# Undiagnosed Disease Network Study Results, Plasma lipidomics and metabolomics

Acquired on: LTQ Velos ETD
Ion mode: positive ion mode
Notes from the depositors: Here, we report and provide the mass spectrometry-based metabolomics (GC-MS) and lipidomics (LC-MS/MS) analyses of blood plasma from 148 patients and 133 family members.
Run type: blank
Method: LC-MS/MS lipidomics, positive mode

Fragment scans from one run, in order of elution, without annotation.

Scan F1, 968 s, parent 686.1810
S, > 40 %: 355.0696 281.0509 223.0636. M, 10–40 %: 429.0887 299.0612 285.0098 225.0429. W, ≤ 10 %: 371.0989 359.0284 341.0181 297.0831 266.9991 207.0318.

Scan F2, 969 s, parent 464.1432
S, > 40 %: 431.0866 361.0257 343.0153. M, 10–40 %: 360.0289 359.0293 342.0182 341.0186 149.0448. W, ≤ 10 %: 458.4933 457.7079 455.8393 392.8531 300.9576 274.2636 225.0451 219.8385 160.8423 155.0726 151.0415 140.8530 103.1409 95.9447.

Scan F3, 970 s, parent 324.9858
S, > 40 %: 307.2812 306.2068 267.1013. M, 10–40 %: 284.0508 279.2008 267.7697 250.1751 248.2834 240.1565 237.2392 214.9026 208.8450 196.1559 179.1718 139.0983 136.9868 123.0546. W, ≤ 10 %: 288.2939 277.1655 264.9172 255.1262 167.0946.

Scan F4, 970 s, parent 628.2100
S, > 40 %: 357.0678 355.0695. M, 10–40 %: 361.0263 356.0699 343.0154 301.0585 299.0605 287.0070 285.0087 283.0487 281.0500 225.0552 224.0644 223.0637. W, ≤ 10 %: 431.0832 373.1026 360.0292 341.0152 300.0620 282.0512 268.9953 266.9973.

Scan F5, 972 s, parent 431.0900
S, > 40 %: 361.0260 343.0154. M, 10–40 %: 431.0865 360.0291 359.0285 342.0182 341.0169 151.0415 149.0448. W, ≤ 10 %: 344.9942 326.9841 227.0404 225.0432 167.0556 150.0436 147.0657.

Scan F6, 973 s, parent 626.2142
S, > 40 %: 355.0699. M, 10–40 %: 359.0289 341.0179 299.0616 285.0097 281.0511 225.0430 223.0636. W, ≤ 10 %: 429.0892 371.1003 326.9631 324.9686 297.0825 266.9987 207.0326 149.0450.

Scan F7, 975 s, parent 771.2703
S, > 40 %: 753.5699 752.5696 725.5223. M, 10–40 %: 754.7274 713.5443 710.5925 709.7567 707.9186 686.7942 685.7762 659.4640 653.3072 652.0967 617.2606 613.4318 577.2308 548.5355 473.1816 469.2632 453.3933 435.1045 411.2641.

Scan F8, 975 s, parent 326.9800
S, > 40 %: 326.9846. W, ≤ 10 %: 311.9591 310.9629 215.0706.

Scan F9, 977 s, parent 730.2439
S, > 40 %: 355.0696 341.0155. M, 10–40 %: 712.4741 711.4974 429.0899 359.0297 285.0105 281.0510 225.0418 223.0642. W, ≤ 10 %: 699.9839 617.6400 616.9290 548.2589 540.3171 472.6848 450.4906 401.6997 395.7418 331.7917 255.2334 189.0255.

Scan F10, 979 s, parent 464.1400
S, > 40 %: 361.0257 343.0151. M, 10–40 %: 431.0854 359.0231 342.0171 341.0148 324.9607 149.0446. W, ≤ 10 %: 371.0683 360.0215 332.3346 295.8949 240.0145 217.8070 203.8535 189.8950 116.8484.

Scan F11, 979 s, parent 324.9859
S, > 40 %: 307.2693 306.3342. M, 10–40 %: 293.2559 289.3547 283.3516 267.3199 265.2945 264.2288 251.2786 211.0850 205.2473 193.1603 168.1665 149.1185 137.1399 123.0222. W, ≤ 10 %: 321.1558 290.1368 269.2670 249.9213 187.1197 99.1052.

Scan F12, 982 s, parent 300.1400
S, > 40 %: 283.1841 282.3315. M, 10–40 %: 240.1191 209.2224 163.0171 156.8940 144.8556 127.0942. W, ≤ 10 %: 283.8125 271.1837 266.1931 255.0948 242.1815 227.1405 223.1751 198.8311 179.0699 167.9879 131.0840 125.8802 123.0127 109.1001.

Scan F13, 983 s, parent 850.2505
S, > 40 %: 815.1408 355.0172. M, 10–40 %: 814.4105 799.1221 577.0986 503.1251 445.0497 429.1562 371.0547 281.0551 267.0556. W, ≤ 10 %: 832.5782 831.7691 813.5137 792.3784 789.8204 592.9485 576.2020 519.1788 341.0310 299.0972 297.1205.

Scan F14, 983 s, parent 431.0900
S, > 40 %: 361.0258 343.0150 149.0449. M, 10–40 %: 360.0294 359.0269 342.0175 341.0170 151.0417 98.9839. W, ≤ 10 %: 411.3932 371.1632 326.9850 324.9748 311.2932 227.0396 225.0429 210.9494 207.0338 167.0552 150.0436 147.0658.

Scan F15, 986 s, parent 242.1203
S, > 40 %: 224.1845 182.0194. M, 10–40 %: 225.1213 223.1078 214.0993 206.1719 205.2274 200.0708 186.0104 183.1796 181.0176 154.0696 142.0003 123.1659. W, ≤ 10 %: 197.0816 178.8858 169.0232 128.1154 114.1563 108.9860 97.9931 81.0732.

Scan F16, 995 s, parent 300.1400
S, > 40 %: 283.1191. M, 10–40 %: 282.0295 259.8951 240.1621. W, ≤ 10 %: 285.9733 271.1682 258.9244 254.1375 241.2747 223.0781 173.9570 168.0155 150.1316 114.1424 106.9850.

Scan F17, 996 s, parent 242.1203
S, > 40 %: 224.1260 182.0659. M, 10–40 %: 225.1417 223.1227 206.2245 200.0070 196.2514 184.2143 183.0406 169.0858 151.0197 122.0009 121.1203 109.1316 98.0086. W, ≤ 10 %: 213.1316 172.0949 163.9867 157.9385 131.0704 124.9343 113.1141.

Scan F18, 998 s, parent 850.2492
S, > 40 %: 810.9189 679.3511 670.3976 531.2456 485.4609 415.3190 360.4324 355.0704 315.9948 269.3129 246.7405 185.8398 135.0367 100.9015.

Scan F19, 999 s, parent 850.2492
S, > 40 %: 814.9683 355.1037. M, 10–40 %: 577.1688 503.0560 445.0439 429.1163 371.1019 281.0538. W, ≤ 10 %: 833.6493 832.5911 792.4583 791.7346 790.9778 788.7517 765.9991 765.3799 735.4960 713.8867 576.5167 518.9619 340.9620 298.9918.

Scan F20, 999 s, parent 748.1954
S, > 40 %: 355.0694 299.0617 281.0512 223.0637. M, 10–40 %: 460.9481 415.0365 359.0282 344.9779 341.0173 328.8361 326.9662 285.0089 266.9983 225.0431 221.0831 149.0449. W, ≤ 10 %: 667.4944 610.9860 417.0873 371.1591 207.0310 133.0852.

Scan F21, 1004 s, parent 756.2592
S, > 40 %: 650.9604 429.0179. M, 10–40 %: 721.0706 445.0951 371.0441 355.0341 277.0840. W, ≤ 10 %: 738.6330 737.6652 719.8804 671.2950 519.0815 357.1721 341.0992 295.2017 281.1300 267.0583 225.0512 207.0505.

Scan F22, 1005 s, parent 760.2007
S, > 40 %: 355.0699. M, 10–40 %: 429.0891 359.0284 341.0178 299.0618 285.0096 281.0511 266.9991 225.0430 223.0638. W, ≤ 10 %: 371.1003 207.0320 184.0730 149.0448.

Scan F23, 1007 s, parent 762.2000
S, > 40 %: 357.0675 356.0709 355.0697. M, 10–40 %: 361.0251 359.0294 343.0150 342.0189 341.0175 301.0592 300.0620 299.0605 287.0066 286.0092 285.0093 283.0485 282.0518 281.0508 267.0001 225.0447 223.0634 149.0447. W, ≤ 10 %: 360.0280.

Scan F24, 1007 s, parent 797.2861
S, > 40 %: 227.2006. M, 10–40 %: 743.5543 709.8467 622.5057 577.3441 575.9699 521.2184 516.0093 507.8708 400.9162 373.9575 371.1609 303.8082 290.9407 226.0914 200.2106 176.0550 164.9226.

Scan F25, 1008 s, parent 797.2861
S, > 40 %: 782.9169 779.6703 778.8107 764.7998 739.1928. M, 10–40 %: 780.5142 763.7400 761.6012 760.8469 750.6385 737.7515 737.1421 720.5778 712.2349 709.6543 661.0107 609.2840 585.6568 451.2764 443.2623 353.2902 267.1434.

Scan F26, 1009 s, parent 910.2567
S, > 40 %: 355.0694 341.0195. M, 10–40 %: 867.9913 817.3906 736.4418 578.4515 561.2701 372.7372 359.0266 326.3470 299.0623 285.0093 281.0513 266.9996 225.0427 223.0633 149.0460. W, ≤ 10 %: 865.8931 595.6343 317.2259 242.2273 127.0456.

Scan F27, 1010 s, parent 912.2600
S, > 40 %: 357.0674 355.0698 341.0195. M, 10–40 %: 862.3599 862.0285 859.7194 803.9349 736.7607 707.3076 566.8251 564.5900 527.7101 527.0945 473.9841 400.1830 356.0779 268.9806 234.0179 207.0165 181.1518 155.0472 103.0295.

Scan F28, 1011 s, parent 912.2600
S, > 40 %: 431.0457 430.0375 429.0509 357.0229 354.9839. M, 10–40 %: 876.9011 875.1082 874.4775 873.3742 653.0224 505.0616 356.0302 343.0299 341.9770 341.0547 281.0888. W, ≤ 10 %: 502.8533 447.1646 373.1123 371.1301 268.9778 266.9559.

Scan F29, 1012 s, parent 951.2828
S, > 40 %: 933.5631 866.0175. M, 10–40 %: 934.7986 915.5887 907.6268 904.5852 901.3107 891.4481 858.1091 829.6403 821.9094 815.6331 814.5688 808.1356 800.7325 765.5723 656.1290 625.1816 613.3334 612.2780 470.3661 418.3141.

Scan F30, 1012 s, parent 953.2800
S, > 40 %: 936.0419 935.0289 917.3392 892.5124 890.2005 868.4869. M, 10–40 %: 938.2004 918.4379 916.3656 913.7061 893.3447 891.8432 888.3346 874.6161 849.2943 838.4058 817.4205 737.3250 669.2537 627.3403 369.2075 329.1870.
